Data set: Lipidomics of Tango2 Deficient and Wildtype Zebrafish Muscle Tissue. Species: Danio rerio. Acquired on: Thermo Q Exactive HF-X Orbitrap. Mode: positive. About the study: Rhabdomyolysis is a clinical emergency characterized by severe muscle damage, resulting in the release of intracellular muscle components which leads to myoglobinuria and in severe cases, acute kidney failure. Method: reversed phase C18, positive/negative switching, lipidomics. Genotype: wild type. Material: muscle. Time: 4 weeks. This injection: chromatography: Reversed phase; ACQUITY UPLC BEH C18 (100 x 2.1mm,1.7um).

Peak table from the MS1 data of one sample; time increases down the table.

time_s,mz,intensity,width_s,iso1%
794,531.4413,1.7e7,15,41
794,676.6615,1.7e7,5,-
794,638.6462,7.0e6,9,-
794,960.8050,5.8e6,13,-
794,1425.3940,5.4e6,169,-
794,995.7087,5.3e6,5,-
794,938.7795,4.9e6,48,66
794,1574.4304,4.4e6,127,-
794,1502.4106,4.0e6,117,-
794,501.3938,3.8e6,5,-
794,505.4255,3.4e6,5,-
794,241.1952,3.1e6,15,-
794,908.6852,3.1e6,13,-
795,1040.7709,4.7e7,7,77
795,774.6607,1.9e7,7,43
795,699.5954,1.1e7,7,40
795,862.7443,6.9e6,11,59
795,695.5017,5.9e6,13,57
795,959.7895,5.0e6,13,-
795,976.7740,4.5e6,7,-
795,607.4722,4.0e6,21,-
795,513.3939,2.4e6,8,-
795,784.6555,2.4e6,5,-
796,848.7345,1.6e7,5,73
796,906.7194,7.7e6,5,-
796,939.6720,7.6e6,15,-
796,689.6454,7.3e6,9,-
796,686.6806,6.0e6,5,-
796,882.7114,5.8e6,5,-
796,1500.4119,4.6e6,135,-
796,897.7571,4.4e6,8,-
796,625.4828,4.2e6,5,-
796,639.4995,3.5e6,29,-
796,964.7952,3.0e6,20,-
796,996.7690,2.8e6,5,-
798,650.6448,3.0e7,7,51
798,1002.7896,1.1e7,7,67
798,830.6668,9.4e6,9,-
798,671.5027,4.9e6,8,-
798,643.4730,4.9e6,9,-
798,489.3939,4.4e6,9,-
798,953.7244,4.3e6,5,-
798,1469.9470,3.5e6,12,-
798,467.4100,2.9e6,5,-
798,792.5537,2.8e6,5,-
799,264.2687,4.4e7,7,19
799,614.6238,2.5e7,7,47
799,789.6808,2.5e7,16,28
799,873.6398,2.1e7,5,70
799,912.7402,1.9e7,9,63
799,1016.7714,1.9e7,8,66
799,581.4569,1.7e7,12,54
799,762.6611,1.6e7,8,54
799,656.6527,1.4e7,5,48
799,493.4252,6.2e6,12,-
799,1028.8053,5.7e6,7,-
799,602.6233,5.2e6,5,-
799,978.9433,2.7e6,17,-
799,1795.4899,2.5e6,12,-
800,822.7187,3.7e7,5,54
800,660.6648,1.3e7,7,-
800,908.7326,1.1e7,9,58
800,846.7382,7.8e6,7,-
800,771.6504,3.9e6,15,-
800,876.7604,3.4e6,16,-
800,902.7772,3.2e6,12,-
802,885.6379,5.1e7,8,57
802,920.7365,2.2e7,15,50
802,860.7114,1.2e7,12,-
802,926.7309,1.1e7,8,36
802,829.6704,6.8e6,5,-
802,895.7273,5.8e6,7,-
802,951.8030,5.4e6,12,91
802,751.5870,2.8e6,29,-
803,859.6224,2.6e7,7,60
803,929.7367,2.5e7,12,-
803,857.7483,1.0e7,11,-
803,1462.9746,5.1e6,13,82
803,1496.9678,4.7e6,9,-
803,948.8024,4.7e6,9,-
803,703.6250,4.0e6,16,-
803,672.6658,3.7e6,8,-
803,1650.4488,3.3e6,84,-
803,1350.3747,3.3e6,131,-
803,781.5556,2.3e6,9,-
804,619.4724,4.5e7,11,55
804,591.4410,3.3e7,8,51
804,937.6682,2.9e7,15,68
804,1042.7867,1.6e7,7,77
804,972.7630,1.1e7,13,70
804,958.7800,6.4e6,9,-
804,218.8396,5.6e6,12,-
804,610.4913,3.9e6,34,-
804,1721.4713,3.8e6,118,-
804,294.1601,2.7e6,78,-
804,1503.4153,2.5e6,15,-
806,788.6769,4.6e7,16,-
806,883.6792,3.9e7,12,53
806,971.7108,1.8e7,7,59
806,949.7253,1.8e7,7,70
806,797.6655,1.7e7,17,52
806,519.4412,1.4e7,12,48
806,899.6546,1.3e7,12,73
806,819.6475,1.2e7,16,72
806,561.4855,9.6e6,13,-
806,934.7465,7.3e6,12,77
806,717.6192,7.1e6,8,48
806,987.6851,5.3e6,12,-
806,925.7865,4.7e6,13,93
806,678.6767,4.3e6,8,-
806,1467.9313,3.2e6,12,-
806,964.6890,3.2e6,7,-
806,750.6594,2.7e6,9,-
806,1572.4331,2.6e6,15,-
807,776.6766,2.0e7,8,38
807,861.6379,1.9e7,13,64
807,1445.9498,1.2e7,16,87
807,647.6513,7.5e6,13,-
807,536.4379,6.8e6,8,43
807,589.4830,6.7e6,12,-
807,952.7426,6.4e6,15,-
807,806.6740,6.0e6,9,-
807,669.4870,5.6e6,7,-
807,1351.3759,5.4e6,169,-
807,515.4095,5.2e6,15,-
807,1495.9635,4.3e6,13,-
807,1649.4499,3.5e6,142,-
807,910.6978,3.3e6,8,-
807,949.8075,2.9e6,9,-
808,922.7513,2.7e7,20,62
808,928.7388,2.6e7,24,-
808,652.6603,2.1e7,5,55
808,831.6857,2.1e7,8,55
808,856.7084,1.9e7,7,-
808,634.6497,1.4e7,5,-
808,1130.3174,1.2e7,128,82
808,1128.3180,1.1e7,160,-
808,909.7777,9.3e6,5,-
808,1704.4009,6.3e6,15,87
808,858.7532,5.9e6,13,-
808,696.6862,5.3e6,8,57
808,673.5187,5.2e6,5,-
808,1678.3851,4.3e6,11,-
808,1716.4115,4.2e6,8,-
810,1018.7853,2.2e7,7,70
810,994.3313,1.7e7,5,90
810,936.8011,4.8e6,16,-
810,616.5022,4.6e6,35,-
810,836.7340,4.6e6,9,-
810,522.4606,3.4e6,8,-
810,911.7068,3.1e6,17,-
810,587.4690,2.3e6,13,-
811,881.7305,4.1e7,11,62
811,914.6738,3.7e7,16,-
811,857.7028,2.4e7,7,64
811,934.7845,2.2e7,17,-
811,317.2474,7.6e6,15,-
811,779.6178,5.8e6,9,63
811,793.6342,5.7e6,32,61
811,956.7440,3.6e6,7,-
811,243.2877,2.6e6,108,-
812,541.4256,2.3e7,9,50
812,890.7781,1.6e7,7,59
812,646.6515,1.5e7,11,-
812,617.4568,1.2e7,8,47
812,897.7440,6.9e6,23,-
812,805.6702,6.6e6,12,-
812,1068.8042,6.5e6,5,78
812,591.4987,5.8e6,17,-
812,1757.4331,5.6e6,15,-
812,765.6022,5.6e6,12,-
812,1424.3925,4.1e6,135,-
812,753.6039,3.6e6,24,-
814,925.7280,3.8e7,9,-
814,947.7118,2.1e7,8,67
814,1130.8543,1.6e7,7,73
814,963.6820,8.7e6,5,-
814,864.7641,8.0e6,8,-
814,507.4413,5.3e6,17,-
814,785.6647,4.1e6,19,-
814,767.6193,3.6e6,13,-
814,1715.3996,3.5e6,16,-
815,802.6928,5.4e7,21,50
815,647.5035,3.6e7,8,44
815,645.4881,2.0e7,12,49
815,533.4568,1.6e7,16,39
815,218.8427,1.5e7,16,-
815,609.4878,8.8e6,20,-
815,975.7419,8.3e6,8,-
815,997.7272,7.9e6,7,-
815,1573.4317,3.6e6,129,-
815,808.6496,2.7e6,9,-
816,903.7343,2.8e7,7,-
816,811.6834,1.7e7,16,-
816,833.6610,1.0e7,15,73
816,909.6972,8.0e6,13,74
816,819.6880,7.0e6,9,71
816,1548.3894,6.0e6,12,-
816,1044.8012,5.3e6,12,-
816,336.2615,3.3e6,31,-
